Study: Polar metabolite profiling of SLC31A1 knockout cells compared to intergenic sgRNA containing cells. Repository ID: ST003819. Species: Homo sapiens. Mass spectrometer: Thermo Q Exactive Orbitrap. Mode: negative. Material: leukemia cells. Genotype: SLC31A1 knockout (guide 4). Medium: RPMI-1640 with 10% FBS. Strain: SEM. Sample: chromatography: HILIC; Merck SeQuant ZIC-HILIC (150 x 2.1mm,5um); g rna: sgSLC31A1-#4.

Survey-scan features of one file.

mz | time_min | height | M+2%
161.989 | 2.86 | 6.6e6 | -
220.019 | 2.86 | 3.4e6 | -
178.992 | 2.90 | 2.0e8 | 5
148.994 | 2.90 | 1.2e8 | 5
446.971 | 2.90 | 7.5e7 | 8
164.989 | 2.90 | 3.0e7 | -
147.020 | 2.90 | 1.0e7 | -
193.008 | 2.92 | 4.4e7 | -
169.992 | 2.92 | 2.7e7 | -
120.999 | 2.92 | 1.9e7 | -
150.002 | 2.92 | 9.5e6 | -
223.985 | 2.92 | 6.3e6 | 6
209.009 | 2.92 | 3.5e6 | -
227.020 | 3.01 | 5.0e6 | -
94.981 | 3.01 | 4.7e6 | -
138.020 | 3.15 | 6.9e6 | -
154.015 | 3.17 | 3.3e6 | -
138.020 | 3.32 | 7.7e6 | -
257.030 | 3.32 | 5.4e6 | -
122.007 | 3.32 | 4.9e6 | -
122.007 | 3.38 | 4.6e6 | -
458.909 | 3.40 | 6.3e7 | -
124.991 | 3.45 | 9.3e6 | 1
460.904 | 3.49 | 1.1e7 | -
94.981 | 3.49 | 5.1e6 | -
161.989 | 3.51 | 6.2e6 | -
136.994 | 3.51 | 6.2e6 | -
138.020 | 3.59 | 8.1e6 | -
110.991 | 3.61 | 1.6e7 | -
138.986 | 3.62 | 4.4e6 | -
123.009 | 3.62 | 3.8e6 | -
124.994 | 3.64 | 5.0e6 | -
152.971 | 3.64 | 2.8e6 | -
107.991 | 3.66 | 3.0e6 | -
138.986 | 3.72 | 7.2e6 | -
94.980 | 3.72 | 4.6e6 | -
854.888 | 3.78 | 7.5e6 | -
340.953 | 3.78 | 4.5e6 | -
294.960 | 3.82 | 4.7e6 | -
426.937 | 3.84 | 5.4e8 | -
184.961 | 3.84 | 8.3e7 | -
228.951 | 3.84 | 1.5e7 | -
430.928 | 3.84 | 2.9e6 | -
855.891 | 3.84 | 2.7e6 | -
154.963 | 3.85 | 4.5e7 | 9
292.964 | 3.85 | 3.6e7 | -
338.958 | 3.85 | 3.2e7 | -
126.968 | 3.85 | 2.1e7 | -
291.956 | 3.89 | 3.6e6 | -
186.957 | 3.91 | 7.9e6 | -
382.947 | 3.91 | 6.0e6 | 18
426.907 | 3.91 | 3.8e6 | -
428.932 | 3.93 | 7.0e7 | 2
142.963 | 3.93 | 1.2e7 | -
117.019 | 3.93 | 8.1e6 | -
289.954 | 3.93 | 5.6e6 | -
123.009 | 3.95 | 6.4e6 | -
170.958 | 3.95 | 5.9e6 | -
185.964 | 3.95 | 5.5e6 | -
114.968 | 3.95 | 4.4e6 | -
426.967 | 3.95 | 3.4e6 | -
293.968 | 3.97 | 4.6e6 | -
136.004 | 3.97 | 4.3e6 | -
155.976 | 3.97 | 3.1e6 | -
145.014 | 3.99 | 7.6e6 | -
153.007 | 3.99 | 3.3e6 | -
139.989 | 4.03 | 5.4e6 | -
824.911 | 4.03 | 3.5e6 | -
110.991 | 4.05 | 4.2e7 | -
822.914 | 4.06 | 1.3e7 | -
153.992 | 4.08 | 5.6e6 | -
127.004 | 4.10 | 2.5e6 | -
823.916 | 4.12 | 5.3e6 | -
153.992 | 4.16 | 5.8e6 | -
229.959 | 4.16 | 4.8e6 | -
82.996 | 4.18 | 3.1e6 | -
110.991 | 4.20 | 5.6e7 | -
139.989 | 4.20 | 1.5e7 | -
124.994 | 4.20 | 1.1e7 | -
395.181 | 4.20 | 3.6e6 | -
87.996 | 4.22 | 2.9e6 | -
618.957 | 4.24 | 5.4e6 | -
395.170 | 4.24 | 4.8e6 | -
169.992 | 4.26 | 7.9e7 | -
87.996 | 4.27 | 3.8e6 | -
106.996 | 4.31 | 4.8e6 | -
257.867 | 4.37 | 4.9e6 | -
394.764 | 4.43 | 2.8e6 | -
243.985 | 4.47 | 2.7e6 | -
110.991 | 4.48 | 6.8e7 | -
168.984 | 4.48 | 1.6e7 | -
107.991 | 4.48 | 7.0e6 | -
94.996 | 4.48 | 3.2e6 | -
258.990 | 4.48 | 2.8e6 | -
394.944 | 4.50 | 1.4e7 | -
138.991 | 4.50 | 2.6e6 | -
152.984 | 4.52 | 3.2e6 | -
202.987 | 4.54 | 4.3e6 | -
154.996 | 4.54 | 3.1e6 | -
244.973 | 4.56 | 1.1e7 | -
135.986 | 4.56 | 8.4e6 | -
106.996 | 4.58 | 5.0e6 | -
395.181 | 4.58 | 4.7e6 | -
123.986 | 4.58 | 3.2e6 | -
201.002 | 4.60 | 6.3e6 | -
153.988 | 4.60 | 3.4e6 | -
123.994 | 4.66 | 4.7e6 | -
277.996 | 4.66 | 4.4e6 | -
258.008 | 4.66 | 3.0e6 | -
234.985 | 4.68 | 4.4e6 | -
232.993 | 4.70 | 5.1e6 | -
87.885 | 4.71 | 2.3e7 | -
257.959 | 4.73 | 4.5e6 | -
154.003 | 4.73 | 2.8e6 | -
301.011 | 4.75 | 7.2e6 | -
139.023 | 4.75 | 4.1e6 | -
303.974 | 4.77 | 5.5e7 | -
261.981 | 4.77 | 2.4e7 | -
199.010 | 4.77 | 2.4e7 | -
204.979 | 4.77 | 9.9e6 | -
212.984 | 4.77 | 8.6e6 | -
171.988 | 4.79 | 8.8e6 | -
277.975 | 4.79 | 7.4e6 | -
395.173 | 4.79 | 6.3e6 | -
206.990 | 4.79 | 5.9e6 | -
139.985 | 4.79 | 4.2e6 | -
110.991 | 4.81 | 7.3e7 | -
245.981 | 4.81 | 2.2e7 | -
153.992 | 4.81 | 9.1e6 | -
139.989 | 4.83 | 2.8e7 | -
197.481 | 4.83 | 3.9e6 | -
138.980 | 4.83 | 3.5e6 | -
154.996 | 4.83 | 3.3e6 | -
208.974 | 4.85 | 2.9e6 | -
258.985 | 4.87 | 4.4e8 | -
197.987 | 4.87 | 1.4e8 | -
350.975 | 4.87 | 1.4e8 | -
257.996 | 4.87 | 2.4e7 | -
257.970 | 4.87 | 2.2e7 | -
201.992 | 4.87 | 1.0e7 | -
154.985 | 4.87 | 8.9e6 | -
258.090 | 4.87 | 8.9e6 | -
138.992 | 4.87 | 3.2e6 | -
176.984 | 4.87 | 3.1e6 | -
169.992 | 4.89 | 1.3e8 | -
155.000 | 4.89 | 3.2e7 | -
196.979 | 4.89 | 2.5e7 | -
213.992 | 4.89 | 1.9e7 | -
305.970 | 4.89 | 6.1e6 | -
232.986 | 4.89 | 4.2e6 | -
87.885 | 4.91 | 2.6e7 | -
174.984 | 4.91 | 9.4e6 | -
174.002 | 4.91 | 4.5e6 | -
260.968 | 4.91 | 4.0e6 | -
200.018 | 4.92 | 3.0e7 | -
233.981 | 4.92 | 2.9e7 | -
230.982 | 4.92 | 1.1e7 | -
228.997 | 4.92 | 4.3e6 | -
247.977 | 4.92 | 2.6e6 | -
231.990 | 4.94 | 2.8e7 | -
227.005 | 4.94 | 2.1e7 | -
352.971 | 4.94 | 1.4e7 | -
304.978 | 4.94 | 8.7e6 | -
261.974 | 4.94 | 5.8e6 | -
225.997 | 4.94 | 4.5e6 | -
170.995 | 4.96 | 1.1e7 | -
153.992 | 4.96 | 9.2e6 | -
152.984 | 4.96 | 3.2e6 | -
152.985 | 4.96 | 3.0e6 | -
395.179 | 4.98 | 5.8e6 | -
164.018 | 5.00 | 3.4e6 | -
110.991 | 5.02 | 7.9e7 | 6
394.986 | 5.02 | 1.4e7 | -
395.168 | 5.02 | 5.8e6 | -
234.969 | 5.02 | 5.0e6 | -
154.996 | 5.02 | 4.1e6 | -
394.761 | 5.04 | 6.4e6 | -
94.996 | 5.04 | 3.5e6 | -
257.981 | 5.06 | 3.2e9 | -
259.984 | 5.06 | 3.3e8 | -
216.979 | 5.06 | 1.4e7 | -
189.992 | 5.06 | 7.2e6 | -
175.010 | 5.06 | 6.8e6 | -
188.984 | 5.06 | 4.4e6 | -
189.979 | 5.06 | 3.2e6 | -
173.007 | 5.06 | 3.1e6 | -
259.977 | 5.08 | 2.9e8 | -
229.987 | 5.08 | 2.5e8 | 9
273.976 | 5.08 | 6.4e7 | -
203.995 | 5.08 | 9.8e6 | -
171.015 | 5.08 | 7.9e6 | -
162.002 | 5.08 | 7.6e6 | -
275.972 | 5.08 | 6.8e6 | -
277.996 | 5.08 | 4.5e6 | -
241.974 | 5.08 | 2.6e6 | -
394.930 | 5.10 | 9.2e6 | -
398.967 | 5.10 | 7.3e6 | -
258.004 | 5.10 | 4.9e6 | -
168.045 | 5.10 | 3.7e6 | -
257.955 | 5.10 | 3.3e6 | -
